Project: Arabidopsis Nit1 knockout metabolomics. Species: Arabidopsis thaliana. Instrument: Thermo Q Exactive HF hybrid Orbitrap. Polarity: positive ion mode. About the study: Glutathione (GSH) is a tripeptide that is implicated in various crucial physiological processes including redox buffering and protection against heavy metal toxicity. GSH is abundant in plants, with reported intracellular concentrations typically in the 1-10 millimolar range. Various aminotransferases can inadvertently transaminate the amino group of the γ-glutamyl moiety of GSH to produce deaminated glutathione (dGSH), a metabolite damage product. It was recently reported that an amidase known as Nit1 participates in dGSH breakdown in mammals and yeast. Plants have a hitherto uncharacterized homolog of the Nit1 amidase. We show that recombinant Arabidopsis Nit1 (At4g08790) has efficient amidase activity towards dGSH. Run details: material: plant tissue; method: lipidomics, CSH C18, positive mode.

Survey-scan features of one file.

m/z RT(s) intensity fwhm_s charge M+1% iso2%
184.125 242 1.1e6 3 - - -
413.378 242 8.8e5 3 - - -
184.371 242 6.5e5 3 - - -
184.376 242 4.2e5 2 - - -
784.549 242 3.8e6 3 1 45 13
750.507 242 1.7e6 3 1 57 19
942.616 242 1.2e6 2 1 65 16
392.778 242 1.1e6 4 2 61 -
816.540 242 9.9e5 2 1 45 -
844.571 242 9.4e5 2 1 53 -
772.549 242 9.2e5 2 1 38 -
376.343 242 5.5e5 8 - - -
408.773 242 5.0e5 1 - - -
876.561 242 2.9e6 3 1 47 18
907.523 242 1.8e6 3 1 60 28
859.535 242 1.2e6 4 - - -
214.100 242 7.6e5 7 - - -
806.540 242 6.3e5 2 1 44 -
218.121 242 3.4e5 7 - - -
599.504 243 2.7e6 3 1 36 10
855.501 243 1.1e6 3 1 43 -
758.472 243 1.1e6 2 1 41 -
802.596 243 7.7e5 2 - - -
780.516 243 6.9e5 3 1 68 -
182.128 243 4.7e5 2 - - -
808.549 243 4.5e5 2 1 44 -
947.571 243 3.7e5 2 - - -
786.506 243 3.3e5 3 - - -
820.552 243 3.4e6 6 1 49 -
818.532 243 9.0e5 2 - - -
540.235 243 8.6e5 3 1 31 -
338.342 243 6.1e5 7 - - -
390.763 243 5.9e5 3 2 53 -
563.468 243 4.1e5 2 1 26 -
144.175 243 3.4e5 10 - - -
411.784 243 3.3e5 6 - - -
141.001 244 3.3e6 9 - - -
194.154 244 1.7e6 18 - - -
214.102 244 9.8e5 5 - - -
599.469 244 9.2e5 3 1 35 -
806.580 244 8.4e5 3 1 50 -
159.031 244 7.0e5 7 - - -
214.074 244 4.8e5 5 - - -
410.778 244 1.2e6 4 2 47 -
219.048 244 6.8e5 9 - - -
187.058 244 5.4e5 9 - - -
160.076 244 4.4e5 3 - - -
214.034 244 3.4e5 3 - - -
131.163 245 1.1e6 6 - - -
959.571 245 2.6e6 6 1 57 21
236.168 245 1.6e6 14 1 10 -
622.445 245 8.5e5 3 1 40 -
786.530 245 6.8e5 2 1 31 -
881.517 245 6.3e5 4 1 53 -
258.098 245 4.6e5 7 - - -
247.167 245 4.1e5 9 - - -
780.481 245 1.3e6 3 1 46 12
300.145 245 8.8e5 11 - - -
726.508 245 8.4e5 3 1 48 -
832.571 245 6.9e5 2 1 61 -
858.587 245 5.9e5 3 1 51 -
359.316 245 4.5e5 12 - - -
597.489 245 4.2e5 4 1 46 -
748.549 246 1.5e6 3 1 38 10
768.564 246 1.4e6 3 1 54 14
722.534 246 1.3e6 3 1 33 11
436.343 246 1.2e6 5 1 29 -
561.452 246 1.1e6 3 1 38 -
200.074 246 5.9e5 10 - - -
478.390 246 5.7e5 8 - - -
761.462 246 5.3e5 3 - - -
798.565 246 4.7e5 4 1 62 -
800.580 246 4.0e5 4 - - -
129.102 246 3.5e5 7 - - -
324.217 246 3.5e6 6 1 21 2
403.771 246 2.9e6 3 2 47 -
301.141 246 2.1e6 4 1 21 -
156.113 246 8.5e5 9 1 8 -
206.090 246 5.9e5 8 - - -
214.106 246 5.0e5 5 - - -
698.476 246 4.3e5 3 - - -
160.023 246 4.3e5 10 - - -
228.105 246 4.2e5 7 - - -
259.148 246 3.8e5 4 - - -
366.264 247 7.7e5 11 1 27 -
408.773 247 6.9e5 3 2 61 -
350.255 247 6.1e5 8 - - -
413.266 247 5.5e5 4 1 37 -
171.149 247 4.6e5 11 - - -
717.447 247 3.5e5 2 - - -
776.521 247 3.4e6 2 1 43 -
806.533 247 2.2e6 3 1 47 -
795.503 247 1.4e6 2 1 53 20
750.505 247 1.3e6 2 1 51 -
242.121 247 5.6e5 8 - - -
816.542 248 5.0e5 2 1 62 -
818.580 248 3.4e5 1 - - -
724.492 248 1.4e6 3 1 46 -
776.233 248 1.3e6 2 1 80 58
182.127 248 7.2e5 2 - - -
182.133 248 4.6e5 2 - - -
968.631 249 8.4e5 2 1 60 -
893.590 249 7.0e5 2 - - -
159.011 249 5.8e5 10 - - -
714.502 249 4.6e5 5 - - -
783.455 249 4.2e5 2 - - -
866.576 249 4.0e5 3 - - -
449.267 249 3.7e5 2 - - -
838.549 249 3.6e5 7 1 47 -
190.629 249 3.3e6 3 - - -
143.369 249 2.6e6 3 - - -
904.599 249 2.2e6 2 1 33 -
190.634 249 2.1e6 3 - - -
188.631 249 1.8e6 4 - - -
832.609 249 1.7e6 2 1 35 -
143.373 249 1.6e6 3 - - -
190.879 249 1.5e6 3 - - -
313.274 249 1.4e6 2 - - -
789.544 249 1.3e6 5 - - -
188.637 249 1.3e6 4 - - -
415.224 249 1.2e6 3 - - -
143.620 249 1.1e6 3 - - -
590.486 249 9.7e5 2 - - -
190.885 249 8.4e5 3 - - -
188.882 249 8.1e5 4 - - -
467.277 249 7.9e5 2 - - -
727.492 249 7.8e5 3 - - -
186.372 249 7.8e5 3 - - -
143.624 249 6.1e5 3 - - -
188.887 249 6.1e5 4 - - -
186.377 249 5.3e5 3 - - -
846.622 249 4.9e5 2 - - -
191.130 249 3.5e5 2 - - -
141.001 250 3.4e6 10 - - -
214.078 250 1.4e6 9 - - -
214.080 250 1.1e6 8 - - -
236.074 250 9.3e5 10 - - -
217.089 250 8.9e5 11 - - -
216.095 250 8.0e5 9 - - -
670.469 251 3.0e6 2 1 49 -
686.476 251 2.0e6 3 1 51 -
435.360 251 5.2e5 2 - - -
209.081 251 5.0e5 8 - - -
772.548 251 1.9e6 2 1 52 -
731.512 251 1.3e6 2 - - -
822.566 251 7.7e5 2 - - -
741.406 251 6.2e5 2 - - -
808.557 251 6.1e5 4 - - -
645.418 251 5.7e5 1 - - -
749.519 252 3.5e6 3 1 57 21
191.890 252 2.7e6 2 - - -
788.545 252 2.4e6 3 - - -
599.505 252 1.9e6 2 1 45 -
787.477 252 1.8e6 2 - - -
836.626 252 1.3e6 2 1 45 -
308.295 252 1.2e6 2 - - -
146.864 252 1.1e6 2 - - -
340.358 252 8.9e5 2 - - -
810.540 252 8.0e5 3 - - -
146.868 252 7.6e5 2 - - -
192.872 252 4.7e5 2 - - -
307.227 252 3.2e6 2 - - -
798.564 252 8.8e5 2 - - -
447.347 252 5.9e5 4 - - -
304.209 253 1.1e6 4 - - -
184.074 254 3.7e6 3 - - -
780.174 254 2.2e6 3 - - -
257.211 254 3.4e6 3 - - -
439.379 254 3.0e6 3 - - -
780.962 254 2.4e6 3 1 47 -
125.000 254 1.3e6 2 - - -
803.538 255 2.8e6 4 - - -
686.477 256 3.0e6 3 1 42 -
239.154 256 8.5e5 2 - - -
451.358 257 2.3e6 2 - - -
925.530 257 1.2e6 2 - - -
337.274 257 3.3e6 3 - - -
503.374 257 2.0e6 2 - - -
261.222 257 1.7e6 3 - - -
786.445 257 1.1e6 3 - - -
819.572 257 3.9e6 6 - - -
153.368 257 3.7e6 3 - - -
333.243 257 2.9e6 3 - - -
792.970 257 2.8e6 3 - - -
153.372 257 2.7e6 3 - - -
630.509 257 2.4e6 4 1 56 -
153.619 257 1.4e6 4 - - -
153.622 257 9.8e5 3 - - -
813.493 257 8.7e5 4 - - -
757.524 258 3.6e6 3 1 73 -
862.642 258 2.1e6 4 - - -
497.311 258 1.6e6 3 - - -
800.529 258 9.2e5 3 - - -
215.088 258 6.0e5 6 - - -
417.316 259 2.4e6 2 1 22 -
425.802 259 3.8e6 2 2 64 -
767.485 259 2.0e6 2 - - -
143.369 259 1.2e6 2 - - -
217.089 259 1.1e6 3 - - -
190.629 259 1.0e6 3 - - -
